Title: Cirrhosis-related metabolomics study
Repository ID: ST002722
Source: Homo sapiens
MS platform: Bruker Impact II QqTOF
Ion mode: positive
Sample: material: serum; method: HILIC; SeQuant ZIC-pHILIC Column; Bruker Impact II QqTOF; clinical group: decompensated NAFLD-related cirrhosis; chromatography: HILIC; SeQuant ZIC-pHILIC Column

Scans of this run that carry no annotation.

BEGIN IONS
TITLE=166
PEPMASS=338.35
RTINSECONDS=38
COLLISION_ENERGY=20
90.06 461
338.35 999
END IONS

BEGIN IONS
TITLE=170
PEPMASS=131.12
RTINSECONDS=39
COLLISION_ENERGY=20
86.10 999
131.12 220
END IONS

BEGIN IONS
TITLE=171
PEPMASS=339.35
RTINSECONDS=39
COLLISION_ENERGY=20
90.06 999
END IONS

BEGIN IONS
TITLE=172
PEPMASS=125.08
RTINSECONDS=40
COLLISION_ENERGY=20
125.07 999
END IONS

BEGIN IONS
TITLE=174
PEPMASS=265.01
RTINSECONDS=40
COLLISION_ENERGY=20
98.99 241
223.98 701
241.99 607
250.99 999
251.99 282
END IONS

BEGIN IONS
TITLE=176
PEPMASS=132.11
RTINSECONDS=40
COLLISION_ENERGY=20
86.10 999
89.07 191
END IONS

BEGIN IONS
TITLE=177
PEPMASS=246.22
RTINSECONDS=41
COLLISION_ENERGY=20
246.21 999
END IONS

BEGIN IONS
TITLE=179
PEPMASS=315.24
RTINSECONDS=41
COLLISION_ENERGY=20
91.06 999
315.24 267
END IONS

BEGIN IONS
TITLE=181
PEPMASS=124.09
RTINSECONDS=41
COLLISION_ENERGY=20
84.05 999
122.10 980
END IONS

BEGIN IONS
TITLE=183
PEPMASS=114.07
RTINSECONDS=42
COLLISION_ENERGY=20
70.07 519
114.07 999
END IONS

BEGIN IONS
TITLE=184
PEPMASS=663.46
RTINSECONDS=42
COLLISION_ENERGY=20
663.46 999
END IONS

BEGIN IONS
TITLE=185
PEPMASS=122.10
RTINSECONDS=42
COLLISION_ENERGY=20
122.10 999
END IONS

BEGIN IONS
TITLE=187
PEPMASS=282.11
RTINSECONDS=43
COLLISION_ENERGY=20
73.03 753
282.11 999
END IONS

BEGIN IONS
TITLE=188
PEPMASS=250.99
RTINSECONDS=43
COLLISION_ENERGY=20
196.97 822
223.98 995
241.99 999
250.99 577
END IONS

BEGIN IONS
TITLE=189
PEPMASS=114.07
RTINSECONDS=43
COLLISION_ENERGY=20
70.07 564
114.07 999
END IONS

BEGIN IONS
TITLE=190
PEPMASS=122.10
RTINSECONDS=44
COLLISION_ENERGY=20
122.10 999
END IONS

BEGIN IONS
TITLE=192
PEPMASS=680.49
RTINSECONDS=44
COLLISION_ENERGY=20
607.40 194
608.40 123
663.46 999
664.47 500
665.46 128
END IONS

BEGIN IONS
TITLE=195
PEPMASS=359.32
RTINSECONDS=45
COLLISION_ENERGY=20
163.08 999
END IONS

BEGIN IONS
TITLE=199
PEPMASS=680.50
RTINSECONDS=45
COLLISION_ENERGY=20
607.40 178
608.41 96
663.47 999
664.46 429
665.47 130
END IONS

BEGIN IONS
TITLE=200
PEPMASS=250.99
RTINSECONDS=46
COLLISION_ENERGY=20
196.97 641
223.98 999
241.99 795
250.99 593
END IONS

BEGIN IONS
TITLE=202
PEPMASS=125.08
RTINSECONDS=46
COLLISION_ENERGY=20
84.05 779
125.08 999
END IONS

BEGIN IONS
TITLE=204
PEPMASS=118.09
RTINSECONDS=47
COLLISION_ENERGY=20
70.07 154
72.08 999
END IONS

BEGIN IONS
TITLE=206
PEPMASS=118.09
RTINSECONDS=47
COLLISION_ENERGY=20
72.08 999
END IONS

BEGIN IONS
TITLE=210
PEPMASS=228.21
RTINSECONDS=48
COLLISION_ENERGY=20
95.09 999
109.11 618
END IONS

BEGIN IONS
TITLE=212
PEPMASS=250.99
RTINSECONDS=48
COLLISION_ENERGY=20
196.97 622
223.98 952
241.99 999
250.99 394
END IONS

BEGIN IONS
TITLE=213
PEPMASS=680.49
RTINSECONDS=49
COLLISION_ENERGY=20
607.41 179
663.46 999
664.47 569
665.47 194
END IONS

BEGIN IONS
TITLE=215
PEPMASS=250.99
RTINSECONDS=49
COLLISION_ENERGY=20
196.97 561
223.98 990
241.99 999
251.00 554
END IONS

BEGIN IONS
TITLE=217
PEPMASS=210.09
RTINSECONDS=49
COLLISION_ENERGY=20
150.07 999
END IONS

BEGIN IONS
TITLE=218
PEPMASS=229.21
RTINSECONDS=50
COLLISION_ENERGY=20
109.11 999
END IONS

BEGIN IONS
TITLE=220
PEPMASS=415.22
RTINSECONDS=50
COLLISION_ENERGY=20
119.09 999
END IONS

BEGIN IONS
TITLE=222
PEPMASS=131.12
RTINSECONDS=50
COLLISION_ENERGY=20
86.10 999
89.08 160
END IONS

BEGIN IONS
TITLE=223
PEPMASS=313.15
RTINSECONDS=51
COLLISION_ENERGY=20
91.06 999
149.03 346
311.21 254
END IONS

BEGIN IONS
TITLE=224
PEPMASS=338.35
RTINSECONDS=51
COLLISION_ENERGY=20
90.06 922
338.35 999
END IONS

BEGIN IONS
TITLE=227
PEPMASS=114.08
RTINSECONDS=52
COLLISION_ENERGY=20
70.07 869
114.07 999
END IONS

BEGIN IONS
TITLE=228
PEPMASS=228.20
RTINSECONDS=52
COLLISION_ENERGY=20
95.09 999
109.11 587
END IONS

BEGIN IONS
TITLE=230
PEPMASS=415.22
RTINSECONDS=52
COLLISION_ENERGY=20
119.09 999
END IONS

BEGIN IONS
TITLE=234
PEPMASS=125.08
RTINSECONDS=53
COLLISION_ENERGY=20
125.08 999
END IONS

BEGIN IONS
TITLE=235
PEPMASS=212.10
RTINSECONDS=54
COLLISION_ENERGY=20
89.06 999
212.10 894
END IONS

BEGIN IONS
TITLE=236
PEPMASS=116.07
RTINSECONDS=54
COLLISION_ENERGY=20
70.07 230
72.08 999
END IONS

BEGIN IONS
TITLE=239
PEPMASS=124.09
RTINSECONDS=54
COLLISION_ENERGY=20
84.05 870
122.10 999
END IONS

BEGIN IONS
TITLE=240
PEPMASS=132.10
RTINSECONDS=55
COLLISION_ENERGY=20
86.10 999
89.07 230
END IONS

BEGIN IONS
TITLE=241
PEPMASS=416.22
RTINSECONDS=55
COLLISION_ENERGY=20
119.09 999
END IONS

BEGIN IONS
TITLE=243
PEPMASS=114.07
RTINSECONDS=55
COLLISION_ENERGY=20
70.07 999
114.07 702
END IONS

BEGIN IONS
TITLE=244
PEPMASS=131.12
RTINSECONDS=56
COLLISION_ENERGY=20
86.10 999
END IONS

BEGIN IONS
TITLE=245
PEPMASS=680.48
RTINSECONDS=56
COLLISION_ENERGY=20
607.40 167
608.41 106
663.46 999
664.47 549
665.47 146
END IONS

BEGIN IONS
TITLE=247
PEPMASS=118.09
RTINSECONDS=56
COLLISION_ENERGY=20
72.08 999
END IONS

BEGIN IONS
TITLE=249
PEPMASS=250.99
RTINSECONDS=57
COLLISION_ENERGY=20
196.97 666
223.98 999
241.99 887
250.99 477
END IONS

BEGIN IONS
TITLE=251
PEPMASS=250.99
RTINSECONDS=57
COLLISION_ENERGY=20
196.97 439
223.98 948
241.99 999
250.99 453
END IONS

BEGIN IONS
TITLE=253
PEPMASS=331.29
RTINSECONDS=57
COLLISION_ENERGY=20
91.06 999
149.03 437
END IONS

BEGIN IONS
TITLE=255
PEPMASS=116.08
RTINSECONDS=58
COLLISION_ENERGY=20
70.07 390
72.08 999
114.07 182
END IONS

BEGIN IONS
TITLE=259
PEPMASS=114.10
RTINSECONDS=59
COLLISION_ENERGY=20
70.07 525
114.07 999
END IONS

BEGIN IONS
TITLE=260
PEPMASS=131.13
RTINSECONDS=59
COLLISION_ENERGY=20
86.10 999
END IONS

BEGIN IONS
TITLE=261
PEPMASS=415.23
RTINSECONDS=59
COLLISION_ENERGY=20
119.09 999
END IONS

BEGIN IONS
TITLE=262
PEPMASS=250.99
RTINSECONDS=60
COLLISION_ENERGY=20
196.97 612
223.98 999
241.99 838
250.99 468
END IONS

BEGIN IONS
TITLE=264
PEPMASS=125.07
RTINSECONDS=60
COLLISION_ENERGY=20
84.05 574
125.07 999
END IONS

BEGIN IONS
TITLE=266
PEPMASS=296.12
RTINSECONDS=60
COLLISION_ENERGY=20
87.05 999
END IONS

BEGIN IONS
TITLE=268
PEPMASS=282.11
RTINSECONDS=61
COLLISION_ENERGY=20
73.03 999
282.11 715
END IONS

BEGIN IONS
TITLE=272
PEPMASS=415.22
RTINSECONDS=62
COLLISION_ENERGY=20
119.09 999
END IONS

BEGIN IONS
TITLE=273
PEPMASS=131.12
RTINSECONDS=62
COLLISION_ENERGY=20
86.10 999
89.08 266
END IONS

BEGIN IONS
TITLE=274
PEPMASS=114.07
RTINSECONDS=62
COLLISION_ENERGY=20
70.07 837
114.07 999
END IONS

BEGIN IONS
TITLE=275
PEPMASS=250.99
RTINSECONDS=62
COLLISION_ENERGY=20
196.97 524
223.98 999
241.99 766
251.00 413
END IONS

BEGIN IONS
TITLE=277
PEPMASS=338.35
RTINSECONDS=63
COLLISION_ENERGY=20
90.06 775
338.35 999
END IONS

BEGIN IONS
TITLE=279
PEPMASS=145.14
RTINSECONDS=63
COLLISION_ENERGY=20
98.10 999
END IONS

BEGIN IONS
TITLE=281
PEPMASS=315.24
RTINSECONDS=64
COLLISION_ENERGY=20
91.06 999
149.03 340
315.24 354
END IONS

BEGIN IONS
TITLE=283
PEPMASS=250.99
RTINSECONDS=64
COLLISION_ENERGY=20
196.97 871
223.98 999
241.99 988
250.99 504
END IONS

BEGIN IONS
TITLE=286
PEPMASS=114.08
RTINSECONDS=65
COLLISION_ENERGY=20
70.07 444
114.07 999
END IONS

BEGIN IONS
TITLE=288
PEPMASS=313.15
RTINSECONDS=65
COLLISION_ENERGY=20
91.06 999
149.03 261
311.21 213
END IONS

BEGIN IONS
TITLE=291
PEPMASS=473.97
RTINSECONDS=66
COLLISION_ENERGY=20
464.96 999
473.97 944
END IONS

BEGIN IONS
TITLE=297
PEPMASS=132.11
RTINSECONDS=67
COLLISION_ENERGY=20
86.10 999
89.07 339
END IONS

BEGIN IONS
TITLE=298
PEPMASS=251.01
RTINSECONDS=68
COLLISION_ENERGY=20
196.97 574
223.98 997
241.99 999
250.99 611
END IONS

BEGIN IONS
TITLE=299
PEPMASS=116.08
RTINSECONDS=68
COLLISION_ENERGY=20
70.07 474
72.08 999
END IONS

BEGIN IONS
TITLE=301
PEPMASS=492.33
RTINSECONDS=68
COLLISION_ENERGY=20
307.11 93
363.18 658
364.18 162
419.24 449
420.24 140
475.30 999
476.31 305
END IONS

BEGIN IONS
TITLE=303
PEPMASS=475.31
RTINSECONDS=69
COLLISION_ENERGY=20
363.18 999
END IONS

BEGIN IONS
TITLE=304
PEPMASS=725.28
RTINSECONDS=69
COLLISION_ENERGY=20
419.24 476
475.31 999
END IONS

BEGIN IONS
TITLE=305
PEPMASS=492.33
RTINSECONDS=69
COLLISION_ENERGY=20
307.12 83
363.18 700
364.18 115
419.24 513
420.25 130
475.31 999
476.31 303
477.32 54
END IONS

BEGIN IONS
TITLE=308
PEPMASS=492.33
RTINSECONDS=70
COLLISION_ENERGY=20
307.11 60
363.18 669
364.18 140
419.24 537
420.25 111
475.31 999
476.31 300
477.31 56
END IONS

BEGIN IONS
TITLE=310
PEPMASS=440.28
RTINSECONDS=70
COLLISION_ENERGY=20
71.09 730
113.14 921
180.99 814
199.00 999
END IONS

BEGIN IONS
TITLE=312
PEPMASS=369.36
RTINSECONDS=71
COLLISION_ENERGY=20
369.36 999
END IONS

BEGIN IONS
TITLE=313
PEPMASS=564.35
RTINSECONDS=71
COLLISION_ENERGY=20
90.06 780
363.18 675
419.24 949
475.30 911
564.36 999
END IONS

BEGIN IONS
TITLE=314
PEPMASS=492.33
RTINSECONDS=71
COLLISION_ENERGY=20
307.12 85
363.18 708
364.18 142
419.24 558
420.25 152
475.31 999
476.31 310
477.31 62
END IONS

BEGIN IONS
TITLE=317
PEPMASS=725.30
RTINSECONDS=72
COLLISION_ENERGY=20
250.99 185
363.18 295
419.24 585
475.30 999
476.31 308
725.29 212
END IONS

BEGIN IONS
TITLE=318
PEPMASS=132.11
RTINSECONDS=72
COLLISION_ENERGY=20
86.10 999
END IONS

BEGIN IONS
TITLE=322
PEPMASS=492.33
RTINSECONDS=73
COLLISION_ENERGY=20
307.12 79
363.18 747
364.18 142
419.24 597
420.25 149
475.31 999
476.31 357
477.31 64
END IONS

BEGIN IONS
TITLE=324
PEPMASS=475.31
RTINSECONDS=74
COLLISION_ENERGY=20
307.12 429
363.18 999
364.18 227
419.24 762
420.25 160
475.31 601
END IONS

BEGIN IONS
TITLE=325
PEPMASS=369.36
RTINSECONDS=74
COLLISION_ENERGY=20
83.09 225
95.09 236
135.12 265
147.12 270
161.14 264
369.36 999
END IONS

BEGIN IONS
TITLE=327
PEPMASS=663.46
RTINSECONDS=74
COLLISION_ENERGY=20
607.40 527
663.47 999
END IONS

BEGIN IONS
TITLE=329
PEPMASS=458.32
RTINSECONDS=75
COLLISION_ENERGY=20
89.06 923
151.10 959
361.34 999
363.32 882
403.21 572
END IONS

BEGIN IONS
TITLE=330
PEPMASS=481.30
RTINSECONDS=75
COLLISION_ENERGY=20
369.36 816
463.30 999
END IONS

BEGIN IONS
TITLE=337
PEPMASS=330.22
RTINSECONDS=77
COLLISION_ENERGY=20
91.06 999
END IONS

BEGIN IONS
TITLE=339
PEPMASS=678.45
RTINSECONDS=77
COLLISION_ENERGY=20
598.49 187
607.40 177
663.46 999
664.47 271
END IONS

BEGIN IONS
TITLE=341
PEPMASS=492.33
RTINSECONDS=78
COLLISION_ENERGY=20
307.12 84
363.18 712
364.18 167
419.24 547
420.25 142
475.31 999
476.31 302
477.31 59
END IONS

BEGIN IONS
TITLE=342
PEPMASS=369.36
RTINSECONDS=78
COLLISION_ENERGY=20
109.11 267
161.14 283
369.36 999
END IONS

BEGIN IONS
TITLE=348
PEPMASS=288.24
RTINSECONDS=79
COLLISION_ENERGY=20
253.20 999
271.21 776
END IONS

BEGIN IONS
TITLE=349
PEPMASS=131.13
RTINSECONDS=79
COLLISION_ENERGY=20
86.10 999
END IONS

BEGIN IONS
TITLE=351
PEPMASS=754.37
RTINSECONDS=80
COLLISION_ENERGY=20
271.21 374
288.24 999
289.24 252
290.25 210
388.23 195
END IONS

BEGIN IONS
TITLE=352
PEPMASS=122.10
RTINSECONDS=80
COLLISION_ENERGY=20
122.10 999
END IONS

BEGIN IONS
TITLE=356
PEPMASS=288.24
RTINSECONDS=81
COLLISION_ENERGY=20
253.20 870
271.21 999
END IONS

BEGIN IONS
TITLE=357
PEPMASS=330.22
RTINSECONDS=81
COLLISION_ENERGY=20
91.06 999
END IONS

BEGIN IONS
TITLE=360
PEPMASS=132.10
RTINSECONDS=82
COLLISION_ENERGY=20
86.10 999
89.08 519
END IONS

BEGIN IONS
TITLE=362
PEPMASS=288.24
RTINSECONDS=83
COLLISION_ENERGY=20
157.11 475
159.12 400
213.17 375
253.20 944
271.21 999
END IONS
